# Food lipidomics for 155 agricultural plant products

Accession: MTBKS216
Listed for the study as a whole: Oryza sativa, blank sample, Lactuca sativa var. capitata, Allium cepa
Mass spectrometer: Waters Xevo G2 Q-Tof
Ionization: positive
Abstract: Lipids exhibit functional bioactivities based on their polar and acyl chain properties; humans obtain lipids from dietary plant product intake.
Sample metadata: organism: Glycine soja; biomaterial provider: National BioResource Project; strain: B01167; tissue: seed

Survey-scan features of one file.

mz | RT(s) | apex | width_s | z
171.102 | 733 | 5.7e2 | 4 | -
444.389 | 734 | 6.0e2 | 3 | -
227.122 | 734 | 1.5e3 | 1 | -
449.335 | 734 | 8.9e2 | 3 | -
691.501 | 734 | 6.2e2 | 1 | -
413.268 | 734 | 9.5e2 | 1 | -
188.957 | 735 | 1.5e3 | 4 | -
185.124 | 735 | 6.0e2 | 1 | -
183.101 | 735 | 8.2e2 | 7 | -
274.165 | 735 | 7.2e2 | 1 | -
444.408 | 735 | 8.2e2 | 6 | -
874.782 | 735 | 8.3e2 | 19 | -
267.149 | 735 | 7.6e2 | 3 | -
870.753 | 735 | 5.6e2 | 1 | -
251.186 | 736 | 1.6e3 | 5 | -
169.086 | 736 | 1.0e3 | 16 | -
400.338 | 736 | 7.9e2 | 1 | -
428.383 | 736 | 6.2e2 | 3 | -
211.132 | 736 | 8.6e2 | 3 | -
898.759 | 736 | 6.9e2 | 2 | -
899.784 | 736 | 5.7e2 | 2 | -
420.317 | 736 | 1.3e3 | 3 | 1
227.127 | 736 | 9.8e2 | 3 | -
420.324 | 737 | 1.4e3 | 2 | -
898.781 | 737 | 1.6e3 | 6 | -
897.764 | 737 | 7.6e2 | 1 | -
229.145 | 737 | 7.6e2 | 4 | -
241.144 | 737 | 6.6e2 | 2 | -
182.190 | 737 | 6.1e2 | 2 | -
716.508 | 737 | 5.7e2 | 2 | -
239.148 | 737 | 8.6e2 | 2 | -
894.742 | 737 | 8.5e2 | 2 | -
449.353 | 737 | 6.4e2 | 2 | -
229.193 | 737 | 6.1e2 | 3 | -
244.157 | 738 | 8.3e2 | 2 | -
899.798 | 738 | 7.8e2 | 3 | -
450.350 | 738 | 6.0e2 | 1 | -
141.093 | 738 | 6.8e2 | 1 | -
251.161 | 738 | 5.8e2 | 2 | -
444.398 | 738 | 7.5e2 | 3 | -
371.318 | 738 | 7.4e2 | 3 | -
166.957 | 738 | 6.5e2 | 2 | -
205.088 | 739 | 8.9e2 | 2 | -
183.103 | 739 | 8.2e2 | 5 | -
156.143 | 739 | 6.2e2 | 1 | -
213.116 | 739 | 6.1e2 | 3 | -
190.958 | 739 | 1.4e3 | 17 | -
188.955 | 739 | 1.2e3 | 1 | -
872.758 | 739 | 9.5e2 | 3 | -
309.218 | 739 | 6.7e2 | 2 | -
714.511 | 740 | 8.6e2 | 3 | -
902.808 | 740 | 7.4e2 | 2 | -
894.757 | 740 | 8.5e2 | 6 | -
205.083 | 740 | 7.5e2 | 2 | -
900.807 | 740 | 5.7e2 | 3 | -
898.780 | 740 | 1.2e3 | 2 | -
171.149 | 740 | 9.1e2 | 7 | -
155.107 | 740 | 8.5e2 | 11 | -
413.266 | 740 | 7.0e2 | 3 | -
279.158 | 741 | 1.7e3 | 2 | -
450.347 | 741 | 9.9e2 | 2 | -
876.795 | 741 | 8.9e2 | 3 | -
428.379 | 741 | 7.4e2 | 3 | -
896.773 | 742 | 1.3e3 | 7 | -
227.128 | 742 | 1.2e3 | 5 | -
894.741 | 742 | 1.0e3 | 3 | -
872.772 | 742 | 9.5e2 | 9 | -
185.116 | 742 | 6.1e2 | 2 | -
896.792 | 742 | 6.0e2 | 2 | -
151.097 | 742 | 1.3e3 | 4 | -
129.105 | 742 | 1.1e3 | 2 | -
211.134 | 742 | 7.7e2 | 4 | -
449.337 | 743 | 9.8e2 | 2 | -
188.959 | 743 | 1.4e3 | 11 | -
371.314 | 743 | 1.4e3 | 7 | -
169.086 | 743 | 1.0e3 | 9 | -
195.123 | 743 | 7.9e2 | 2 | -
155.103 | 743 | 6.3e2 | 3 | -
102.092 | 744 | 9.5e2 | 2 | -
279.160 | 744 | 1.9e3 | 4 | -
251.175 | 744 | 6.4e2 | 1 | -
255.191 | 744 | 5.6e2 | 2 | -
167.106 | 744 | 6.0e2 | 4 | -
251.186 | 744 | 1.8e3 | 11 | -
896.763 | 744 | 1.3e3 | 8 | -
900.796 | 744 | 8.7e2 | 4 | -
899.773 | 744 | 8.2e2 | 3 | -
237.179 | 744 | 8.1e2 | 3 | -
450.356 | 744 | 7.5e2 | 4 | -
153.088 | 744 | 7.3e2 | 1 | -
197.115 | 745 | 5.8e2 | 4 | -
279.157 | 745 | 2.2e3 | 6 | 1
171.151 | 745 | 1.2e3 | 5 | -
207.160 | 745 | 8.4e2 | 3 | -
873.792 | 745 | 7.7e2 | 2 | -
427.377 | 745 | 2.0e3 | 17 | -
715.508 | 745 | 9.1e2 | 3 | -
269.248 | 745 | 5.8e2 | 3 | -
690.497 | 745 | 9.3e2 | 2 | -
449.330 | 745 | 7.6e2 | 3 | -
229.144 | 745 | 7.5e2 | 7 | -
898.767 | 746 | 1.0e3 | 3 | -
195.122 | 746 | 7.8e2 | 5 | -
271.153 | 746 | 6.0e2 | 1 | -
147.932 | 746 | 2.2e3 | 61 | -
444.403 | 746 | 8.9e2 | 9 | -
205.086 | 746 | 7.5e2 | 6 | -
128.110 | 746 | 6.7e2 | 2 | -
420.301 | 746 | 6.6e2 | 2 | -
894.769 | 746 | 5.7e2 | 6 | -
171.106 | 746 | 7.7e2 | 2 | -
937.797 | 747 | 6.4e2 | 2 | -
171.100 | 747 | 6.0e2 | 2 | -
449.341 | 747 | 5.7e2 | 2 | -
714.503 | 747 | 9.7e2 | 11 | -
900.784 | 747 | 9.5e2 | 2 | -
872.778 | 747 | 7.5e2 | 3 | -
128.103 | 747 | 6.3e2 | 3 | -
393.287 | 747 | 9.8e2 | 3 | -
399.347 | 748 | 1.8e3 | 5 | -
293.185 | 748 | 6.0e2 | 4 | -
690.513 | 748 | 6.7e2 | 2 | -
371.316 | 748 | 1.4e3 | 5 | -
157.092 | 748 | 7.9e2 | 2 | -
139.044 | 748 | 7.0e2 | 2 | -
275.167 | 748 | 6.8e2 | 3 | -
156.139 | 748 | 6.4e2 | 2 | -
207.152 | 748 | 6.3e2 | 1 | -
119.093 | 749 | 7.7e2 | 4 | -
251.184 | 749 | 2.0e3 | 6 | -
870.746 | 749 | 5.8e2 | 2 | -
195.126 | 749 | 1.0e3 | 2 | -
211.173 | 749 | 7.3e2 | 2 | -
875.789 | 749 | 5.8e2 | 3 | -
211.134 | 749 | 8.0e2 | 2 | -
213.112 | 749 | 7.2e2 | 1 | -
141.093 | 749 | 5.8e2 | 7 | -
714.518 | 749 | 5.7e2 | 2 | -
896.747 | 750 | 9.7e2 | 2 | -
227.129 | 750 | 8.0e2 | 2 | -
872.765 | 750 | 7.1e2 | 3 | -
205.090 | 750 | 6.1e2 | 2 | -
151.095 | 751 | 1.0e3 | 7 | -
902.823 | 751 | 9.8e2 | 2 | -
195.122 | 751 | 9.6e2 | 1 | -
207.159 | 751 | 7.3e2 | 2 | -
428.377 | 751 | 6.4e2 | 3 | -
155.109 | 751 | 6.0e2 | 4 | -
288.188 | 751 | 5.6e2 | 1 | -
441.297 | 751 | 7.1e2 | 4 | -
251.186 | 752 | 1.6e3 | 2 | -
896.779 | 752 | 7.6e2 | 2 | -
179.105 | 752 | 5.8e2 | 2 | -
477.367 | 752 | 8.3e2 | 2 | -
211.132 | 752 | 7.0e2 | 2 | -
101.063 | 752 | 7.0e2 | 1 | -
271.155 | 752 | 6.2e2 | 2 | -
279.161 | 753 | 2.1e3 | 7 | -
103.112 | 753 | 1.6e3 | 8 | -
450.342 | 753 | 8.0e2 | 1 | -
371.313 | 753 | 7.7e2 | 5 | -
894.713 | 753 | 6.8e2 | 2 | -
226.183 | 753 | 6.3e2 | 4 | -
211.136 | 753 | 7.7e2 | 2 | -
123.079 | 753 | 6.2e2 | 2 | -
444.404 | 754 | 7.9e2 | 4 | -
874.781 | 754 | 1.3e3 | 2 | -
225.111 | 754 | 7.5e2 | 1 | -
114.093 | 754 | 5.7e2 | 5 | -
149.024 | 754 | 1.8e3 | 10 | -
896.775 | 754 | 1.2e3 | 5 | -
894.760 | 754 | 1.2e3 | 2 | 1
183.098 | 754 | 1.1e3 | 3 | -
399.346 | 754 | 1.1e3 | 6 | -
900.799 | 754 | 1.1e3 | 2 | 1
872.763 | 754 | 1.1e3 | 1 | -
900.785 | 755 | 1.3e3 | 3 | -
712.500 | 755 | 8.8e2 | 2 | -
872.797 | 755 | 7.9e2 | 2 | -
293.195 | 755 | 5.8e2 | 2 | -
255.155 | 755 | 5.7e2 | 2 | -
898.777 | 755 | 1.8e3 | 3 | -
237.170 | 755 | 7.7e2 | 5 | -
198.159 | 755 | 7.3e2 | 1 | -
450.350 | 755 | 5.9e2 | 2 | -
413.268 | 756 | 1.0e3 | 6 | -
690.504 | 756 | 8.3e2 | 7 | -
872.763 | 756 | 8.0e2 | 2 | -
393.290 | 756 | 6.8e2 | 3 | -
309.228 | 757 | 5.7e2 | 5 | -
228.197 | 757 | 2.3e3 | 17 | -
695.456 | 757 | 7.4e2 | 2 | -
102.092 | 757 | 6.5e2 | 2 | -
719.464 | 757 | 6.5e2 | 2 | -
895.765 | 757 | 5.9e2 | 2 | -
171.149 | 758 | 1.5e3 | 2 | -
371.317 | 758 | 7.8e2 | 1 | -
253.146 | 758 | 7.7e2 | 2 | -
346.274 | 758 | 9.6e2 | 2 | -
205.087 | 758 | 6.5e2 | 7 | -
